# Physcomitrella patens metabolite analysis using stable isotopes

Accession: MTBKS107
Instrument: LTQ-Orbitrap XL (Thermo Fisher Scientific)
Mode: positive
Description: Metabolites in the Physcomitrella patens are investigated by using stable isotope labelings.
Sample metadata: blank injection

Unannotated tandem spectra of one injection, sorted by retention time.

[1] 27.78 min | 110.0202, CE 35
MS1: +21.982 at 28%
Mass  Relative intensity
68.0446  73
105.0932  999
108.0851  222

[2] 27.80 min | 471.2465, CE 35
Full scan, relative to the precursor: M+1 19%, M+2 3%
Mass  Relative intensity
176.9381  126
217.9616  583
243.1218  32
384.2021  47
429.2905  104
430.0793  999
446.1084  78
446.8596  50

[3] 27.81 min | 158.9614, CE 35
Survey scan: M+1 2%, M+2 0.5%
Mass  Relative intensity
97.0255  999
107.1143  46
115.0073  171
117.0910  167
118.0319  73
129.0466  72

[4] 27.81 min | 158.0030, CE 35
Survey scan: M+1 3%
Mass  Relative intensity
107.0321  266
117.0322  999

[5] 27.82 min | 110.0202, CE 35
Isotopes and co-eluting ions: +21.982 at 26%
Mass  Relative intensity
82.1147  684
102.1152  257
105.0309  999

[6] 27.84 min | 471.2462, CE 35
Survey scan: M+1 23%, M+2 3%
Mass  Relative intensity
176.9066  121
217.9441  705
228.9982  41
233.8932  44
247.7816  42
384.0932  82
424.7419  46
429.3794  140
430.0022  999
446.0858  80
446.9112  70

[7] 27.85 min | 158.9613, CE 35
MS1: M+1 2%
Mass  Relative intensity
97.0553  999
101.0244  31
107.0315  42
114.9418  187
117.0618  167
118.0715  87
129.0785  68

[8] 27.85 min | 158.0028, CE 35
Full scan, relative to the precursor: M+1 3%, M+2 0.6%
Mass  Relative intensity
107.0377  274
117.0392  999

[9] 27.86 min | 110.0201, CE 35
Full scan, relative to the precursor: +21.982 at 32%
Mass  Relative intensity
67.9028  443
94.0821  170
101.1343  445
104.1196  999
105.0696  288
107.9353  382

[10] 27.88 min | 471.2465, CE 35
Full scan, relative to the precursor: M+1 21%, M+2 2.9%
Mass  Relative intensity
176.9958  99
195.0226  36
218.0858  526
384.1208  47
429.9494  999
447.2707  100
447.8951  100

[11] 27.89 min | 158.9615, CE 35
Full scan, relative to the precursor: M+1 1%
Mass  Relative intensity
97.0710  999
107.0348  32
114.9574  196
117.0966  134
118.0870  75
129.0804  79

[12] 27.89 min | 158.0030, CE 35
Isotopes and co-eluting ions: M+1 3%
Mass  Relative intensity
107.0253  261
117.0394  999

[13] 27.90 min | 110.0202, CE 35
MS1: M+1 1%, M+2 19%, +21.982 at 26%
Mass  Relative intensity
89.5733  999
98.4289  235

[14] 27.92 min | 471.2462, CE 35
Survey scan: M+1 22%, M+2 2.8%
Mass  Relative intensity
177.0451  118
194.8792  39
217.9479  633
229.1119  31
233.9657  36
384.0844  71
429.3462  124
430.0238  999
445.7785  47
446.9068  118
447.6950  179

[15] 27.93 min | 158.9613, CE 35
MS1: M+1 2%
Mass  Relative intensity
96.9988  999
114.9923  170
117.0524  143
118.0431  74
128.9411  71

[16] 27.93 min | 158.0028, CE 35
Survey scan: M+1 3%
Mass  Relative intensity
107.0596  249
117.0090  999

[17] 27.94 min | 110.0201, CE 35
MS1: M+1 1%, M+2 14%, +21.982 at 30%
Mass  Relative intensity
89.7788  999
98.3977  182

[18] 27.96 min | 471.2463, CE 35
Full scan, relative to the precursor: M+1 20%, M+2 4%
Mass  Relative intensity
176.9442  136
194.7982  33
218.0044  756
384.1996  60
429.3991  156
430.0991  999
445.5174  40
446.5223  79
447.5147  277

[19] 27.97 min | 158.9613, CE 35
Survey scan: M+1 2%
Mass  Relative intensity
97.0517  999
107.0700  49
114.9871  174
117.0325  197
118.0862  75
129.0672  73

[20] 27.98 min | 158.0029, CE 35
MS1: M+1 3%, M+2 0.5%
Mass  Relative intensity
107.0304  270
117.0684  999

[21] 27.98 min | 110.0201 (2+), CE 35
Mass  Relative intensity
89.6360  999
98.3860  284

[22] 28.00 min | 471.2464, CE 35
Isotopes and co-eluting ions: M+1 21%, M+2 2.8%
Mass  Relative intensity
177.0083  102
217.9380  565
384.1272  49
429.9413  999
446.1654  69
446.9684  98
447.6988  168

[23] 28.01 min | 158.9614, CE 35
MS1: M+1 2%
Mass  Relative intensity
97.0372  999
107.0543  47
114.9697  194
117.0479  177
118.0342  82
129.0054  72

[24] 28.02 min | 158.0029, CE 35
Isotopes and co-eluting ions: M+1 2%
Mass  Relative intensity
107.0123  257
117.0491  999

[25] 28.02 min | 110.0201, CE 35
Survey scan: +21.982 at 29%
Mass  Relative intensity
89.6057  999
98.4633  212

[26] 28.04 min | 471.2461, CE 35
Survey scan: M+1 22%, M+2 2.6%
Mass  Relative intensity
176.9349  89
194.9645  36
217.9616  581
233.9099  32
384.0446  48
415.3219  31
429.9112  999
446.8217  65
447.6554  141

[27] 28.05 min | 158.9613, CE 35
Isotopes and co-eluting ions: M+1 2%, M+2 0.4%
Mass  Relative intensity
97.0056  999
101.0654  37
107.0966  39
114.9619  198
117.0408  146
118.0321  80
129.0491  80

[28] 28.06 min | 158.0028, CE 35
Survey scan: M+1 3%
Mass  Relative intensity
107.0760  265
117.0518  999

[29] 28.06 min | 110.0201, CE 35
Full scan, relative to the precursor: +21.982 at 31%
Mass  Relative intensity
89.7237  999
98.3478  166

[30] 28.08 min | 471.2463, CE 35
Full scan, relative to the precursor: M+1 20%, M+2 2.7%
Mass  Relative intensity
177.0758  114
217.9719  781
384.0722  75
428.0276  44
429.9286  999
430.9574  67
446.2252  43
447.4356  280

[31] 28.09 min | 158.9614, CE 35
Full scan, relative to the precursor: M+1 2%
Mass  Relative intensity
97.0314  999
101.0774  31
107.0701  54
114.9631  175
117.0344  196
118.0607  85
129.0059  77

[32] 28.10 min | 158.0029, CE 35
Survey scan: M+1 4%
Mass  Relative intensity
107.0555  260
117.0250  999

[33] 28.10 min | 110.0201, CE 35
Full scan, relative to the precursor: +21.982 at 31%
Mass  Relative intensity
69.0833  999
105.0375  819
107.0745  529

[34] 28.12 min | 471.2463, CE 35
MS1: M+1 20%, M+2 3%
Mass  Relative intensity
177.0068  150
194.8680  44
215.9295  39
217.9391  896
384.0310  82
427.9580  64
429.3165  201
430.0297  999
431.0403  100
446.7342  116
447.6674  227

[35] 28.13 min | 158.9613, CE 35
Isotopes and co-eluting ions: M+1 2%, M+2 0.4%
Mass  Relative intensity
97.0336  999
114.9277  173
117.0547  185
118.1050  81
128.9596  77

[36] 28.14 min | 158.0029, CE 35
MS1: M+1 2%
Mass  Relative intensity
107.0670  263
117.0183  999

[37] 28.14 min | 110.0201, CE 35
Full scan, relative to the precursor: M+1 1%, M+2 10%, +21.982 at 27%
Mass  Relative intensity
89.6186  999
98.4581  284

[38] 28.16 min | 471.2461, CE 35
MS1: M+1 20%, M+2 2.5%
Mass  Relative intensity
177.0756  123
195.0350  34
215.9905  38
217.9775  769
384.0964  66
427.9943  51
429.9214  999
431.0449  87

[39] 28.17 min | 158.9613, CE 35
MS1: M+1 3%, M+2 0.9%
Mass  Relative intensity
97.0382  999
107.0733  45
114.9738  202
117.0143  162
118.0242  97
129.0444  84

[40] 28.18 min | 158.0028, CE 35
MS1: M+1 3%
Mass  Relative intensity
107.0667  274
117.0504  999

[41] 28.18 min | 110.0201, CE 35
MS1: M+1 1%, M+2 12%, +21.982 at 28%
Mass  Relative intensity
66.0449  999
81.1040  770
99.8543  279
108.1317  736

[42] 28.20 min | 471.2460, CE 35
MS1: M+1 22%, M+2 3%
Mass  Relative intensity
177.0572  137
195.0454  35
215.9631  45
217.9504  930
219.9682  31
384.1105  68
427.9575  53
429.2863  169
429.9636  999
431.1064  97
445.7714  36
446.7187  123

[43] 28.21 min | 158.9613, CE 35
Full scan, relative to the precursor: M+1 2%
Mass  Relative intensity
97.0285  999
107.0073  46
115.0603  166
117.0154  153
118.1441  79
129.0216  77

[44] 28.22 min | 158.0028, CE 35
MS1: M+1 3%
Mass  Relative intensity
107.0333  260
117.0539  999

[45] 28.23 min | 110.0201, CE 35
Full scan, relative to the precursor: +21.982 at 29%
Mass  Relative intensity
67.9239  942
106.0562  426
107.9282  999

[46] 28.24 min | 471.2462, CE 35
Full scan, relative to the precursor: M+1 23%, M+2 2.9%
Mass  Relative intensity
177.0149  148
194.9967  39
216.0822  46
217.9708  953
384.1197  82
415.1880  30
427.9852  59
429.4115  238
430.0426  999
431.0737  86
445.7112  45
446.9367  228
447.9562  170

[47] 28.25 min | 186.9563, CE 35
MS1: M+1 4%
Mass  Relative intensity
97.1308  170
115.0108  293
125.0722  240
128.9946  86
142.9224  220
145.9447  999
163.9625  80

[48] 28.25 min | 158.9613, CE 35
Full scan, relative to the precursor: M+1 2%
Mass  Relative intensity
97.0444  999
101.0652  34
107.1422  41
114.9603  175
117.0486  173
118.0631  75
129.0294  84

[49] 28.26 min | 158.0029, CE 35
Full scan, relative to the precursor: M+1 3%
Mass  Relative intensity
107.0632  274
117.0238  999

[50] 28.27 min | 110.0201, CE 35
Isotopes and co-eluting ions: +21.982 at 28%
Mass  Relative intensity
89.5848  999
98.4494  311

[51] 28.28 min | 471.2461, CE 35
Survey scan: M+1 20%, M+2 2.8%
Mass  Relative intensity
176.9910  137
194.9852  36
215.9777  50
217.9508  917
384.1329  81
427.9678  72
429.3336  186
430.0501  999
430.9927  81
447.0167  244
447.8458  147

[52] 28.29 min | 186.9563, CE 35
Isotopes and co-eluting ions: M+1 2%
Mass  Relative intensity
97.0488  152
115.0245  287
125.0216  239
129.0095  87
143.0104  193
145.9619  999
163.9012  74

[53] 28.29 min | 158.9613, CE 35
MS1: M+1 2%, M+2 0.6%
Mass  Relative intensity
97.0233  999
107.0176  51
115.0322  206
117.0294  187
117.9978  91
128.9747  81

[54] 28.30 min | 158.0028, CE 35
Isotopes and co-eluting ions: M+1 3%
Mass  Relative intensity
107.0305  266
117.0637  999

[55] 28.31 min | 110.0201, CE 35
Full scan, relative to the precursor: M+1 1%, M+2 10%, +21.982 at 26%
Mass  Relative intensity
89.6203  999
98.3675  274

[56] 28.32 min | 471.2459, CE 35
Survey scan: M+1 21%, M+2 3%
Mass  Relative intensity
176.9919  164
194.8915  41
215.9920  57
217.9242  909
233.9773  31
384.0689  90
424.4403  31
427.9612  58
429.4113  257
430.0444  999
430.9988  93
445.8841  34
447.5193  309

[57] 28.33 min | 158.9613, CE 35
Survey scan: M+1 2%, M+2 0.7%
Mass  Relative intensity
97.0500  999
100.9368  36
107.0884  41
114.9601  179
117.0699  172
117.9988  75
128.9711  71

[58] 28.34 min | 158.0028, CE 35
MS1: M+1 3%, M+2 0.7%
Mass  Relative intensity
107.0493  280
117.0431  999

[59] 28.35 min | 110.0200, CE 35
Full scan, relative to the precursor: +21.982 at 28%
Mass  Relative intensity
89.7663  999
98.3703  186

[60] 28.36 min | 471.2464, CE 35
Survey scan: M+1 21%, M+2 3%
Mass  Relative intensity
176.9607  168
195.0021  40
215.9426  47
217.9839  999
220.0730  34
384.1697  83
424.9129  40
427.9955  56
429.4622  340
430.0795  979
431.0351  84
445.4842  58
446.8330  213
447.6913  216
